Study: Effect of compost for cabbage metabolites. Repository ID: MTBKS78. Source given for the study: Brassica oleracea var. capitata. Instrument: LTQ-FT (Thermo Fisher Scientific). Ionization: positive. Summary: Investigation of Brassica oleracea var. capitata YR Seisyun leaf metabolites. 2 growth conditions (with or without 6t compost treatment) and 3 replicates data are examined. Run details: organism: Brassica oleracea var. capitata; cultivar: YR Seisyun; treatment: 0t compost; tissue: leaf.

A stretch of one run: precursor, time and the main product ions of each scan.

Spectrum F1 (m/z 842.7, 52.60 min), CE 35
(662.4 0.129); (680.5 1.000); (760.3 0.027); (823.5 0.022); (824.6 0.054)

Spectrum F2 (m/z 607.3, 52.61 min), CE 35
(547.3 1.000); (548.3 0.180); (575.3 0.051)

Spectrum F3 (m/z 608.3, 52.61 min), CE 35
(547.3 1.000); (548.3 0.717); (549.3 0.059); (575.3 0.052); (576.3 0.038); (579.3 0.030)

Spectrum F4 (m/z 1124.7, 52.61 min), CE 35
(864.6 0.022); (899.5 0.023); (994.6 0.031); (995.6 0.072); (1037.7 0.023); (1038.6 0.038);
(1065.8 0.582); (1066.7 1.000); (1067.6 0.028); (1096.8 0.036); (1105.7 0.102); (1106.7 0.283)

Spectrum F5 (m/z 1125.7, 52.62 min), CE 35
(864.6 0.021); (995.6 0.076); (996.7 0.056); (1038.6 0.037); (1039.6 0.026); (1066.6 1.000);
(1067.6 0.854); (1096.7 0.041); (1097.7 0.033); (1106.6 0.207); (1107.6 0.223)

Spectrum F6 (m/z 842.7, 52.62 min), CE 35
(662.5 0.058); (680.5 1.000); (824.5 0.082); (826.9 0.021)

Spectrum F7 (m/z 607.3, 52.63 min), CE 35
(547.3 1.000); (548.3 0.178); (575.3 0.069)

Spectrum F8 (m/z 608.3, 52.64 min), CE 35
(547.3 1.000); (548.3 0.504); (549.3 0.040); (575.3 0.056); (576.3 0.033); (579.3 0.028)

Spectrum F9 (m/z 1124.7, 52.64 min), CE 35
(994.6 0.046); (995.6 0.072); (1037.7 0.020); (1038.6 0.037); (1065.6 0.589); (1066.6 1.000);
(1067.6 0.023); (1096.6 0.041); (1105.7 0.149); (1106.7 0.244)

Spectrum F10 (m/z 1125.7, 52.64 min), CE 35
(864.4 0.021); (995.7 0.051); (996.6 0.072); (1038.8 0.029); (1039.8 0.029); (1066.6 0.701);
(1067.6 1.000); (1096.6 0.024); (1097.8 0.039); (1106.6 0.131); (1107.7 0.276)

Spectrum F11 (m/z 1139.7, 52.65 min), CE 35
(1010.5 0.038); (1053.6 0.026); (1081.6 1.000); (1082.6 0.022); (1111.6 0.032); (1121.6 0.424)

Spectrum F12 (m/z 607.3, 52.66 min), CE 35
(547.3 1.000); (548.3 0.194); (575.3 0.049); (579.3 0.027)

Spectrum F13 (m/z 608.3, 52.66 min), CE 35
(547.3 1.000); (548.3 0.493); (549.4 0.045); (575.3 0.061); (576.4 0.029); (579.3 0.025)

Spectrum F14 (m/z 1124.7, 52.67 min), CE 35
(863.5 0.033); (864.6 0.021); (994.5 0.086); (995.6 0.064); (1037.7 0.027); (1038.6 0.036);
(1065.6 0.993); (1066.6 1.000); (1095.6 0.037); (1096.7 0.045); (1105.7 0.236); (1106.6 0.233)

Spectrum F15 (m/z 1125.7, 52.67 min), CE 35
(864.5 0.022); (995.7 0.062); (996.6 0.040); (1038.7 0.026); (1039.7 0.026); (1066.6 1.000);
(1067.6 0.675); (1096.7 0.039); (1097.6 0.026); (1106.6 0.240); (1107.6 0.178)

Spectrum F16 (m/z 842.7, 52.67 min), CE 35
(662.7 0.214); (680.4 1.000); (681.1 0.024); (704.0 0.025); (711.5 0.048); (760.8 0.030);
(801.5 0.029); (806.4 0.030); (824.6 0.079)

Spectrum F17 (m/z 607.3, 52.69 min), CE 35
(547.3 1.000); (548.3 0.205); (575.4 0.061); (579.4 0.034)

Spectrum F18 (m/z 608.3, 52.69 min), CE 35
(547.3 1.000); (548.3 0.487); (549.3 0.037); (575.3 0.061); (576.3 0.032); (579.3 0.027)

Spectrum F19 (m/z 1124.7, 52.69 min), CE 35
(863.6 0.021); (994.6 0.040); (995.6 0.068); (1038.6 0.045); (1065.7 0.532); (1066.6 1.000);
(1095.7 0.020); (1096.6 0.037); (1105.7 0.112); (1106.7 0.245)

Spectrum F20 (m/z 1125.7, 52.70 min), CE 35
(995.7 0.061); (996.7 0.036); (1038.7 0.034); (1039.6 0.026); (1066.6 1.000); (1067.6 0.598);
(1096.7 0.038); (1097.7 0.021); (1106.7 0.223); (1107.7 0.154)

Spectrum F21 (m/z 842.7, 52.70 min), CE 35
(662.6 0.084); (680.5 1.000); (823.8 0.035); (824.5 0.088)

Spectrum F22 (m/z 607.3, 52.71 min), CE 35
(547.3 1.000); (548.3 0.189); (575.2 0.060); (579.3 0.020)

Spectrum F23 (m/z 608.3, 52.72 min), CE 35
(547.3 1.000); (548.3 0.771); (549.3 0.079); (575.3 0.058); (576.3 0.056); (579.4 0.033)

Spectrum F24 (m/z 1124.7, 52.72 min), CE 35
(863.5 0.020); (994.6 0.045); (995.6 0.064); (1037.5 0.024); (1038.6 0.029); (1065.6 0.611);
(1066.6 1.000); (1095.6 0.025); (1096.6 0.033); (1105.6 0.143); (1106.6 0.229)

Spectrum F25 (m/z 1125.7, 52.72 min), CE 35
(995.6 0.069); (996.6 0.041); (1038.7 0.029); (1066.6 1.000); (1067.6 0.637); (1096.6 0.037);
(1097.7 0.021); (1106.6 0.221); (1107.6 0.191)

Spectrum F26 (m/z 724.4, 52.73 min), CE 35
(256.1 0.194); (336.5 0.214); (366.4 0.270); (367.4 0.488); (368.5 0.190); (371.4 0.187);
(422.7 0.486); (463.4 0.298); (487.5 0.224); (492.4 0.153); (498.4 0.245); (507.2 0.269);
(513.4 0.675); (514.4 0.639); (515.3 0.356); (523.3 0.366); (524.3 0.642); (525.4 0.380);
(580.2 0.265); (610.5 0.265); (611.5 1.000); (618.6 0.480); (639.2 0.177); (691.8 0.534);
(695.6 0.439); (696.3 0.250); (705.4 0.917); (706.8 0.637)

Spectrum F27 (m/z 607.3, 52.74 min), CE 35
(473.2 0.021); (547.3 1.000); (548.3 0.205); (575.3 0.066); (579.3 0.028)

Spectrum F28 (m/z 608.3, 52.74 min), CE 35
(547.3 1.000); (548.3 0.433); (549.3 0.026); (575.3 0.059); (576.3 0.026); (579.4 0.027)

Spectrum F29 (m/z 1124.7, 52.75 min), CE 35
(863.5 0.022); (864.5 0.025); (994.6 0.065); (995.6 0.070); (1037.7 0.022); (1038.7 0.042);
(1065.7 0.624); (1066.7 1.000); (1095.6 0.023); (1096.6 0.032); (1105.6 0.142); (1106.6 0.249)

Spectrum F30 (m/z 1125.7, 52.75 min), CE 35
(995.7 0.044); (996.6 0.062); (1039.7 0.034); (1066.5 0.477); (1067.6 1.000); (1097.7 0.031);
(1106.7 0.117); (1107.7 0.250)
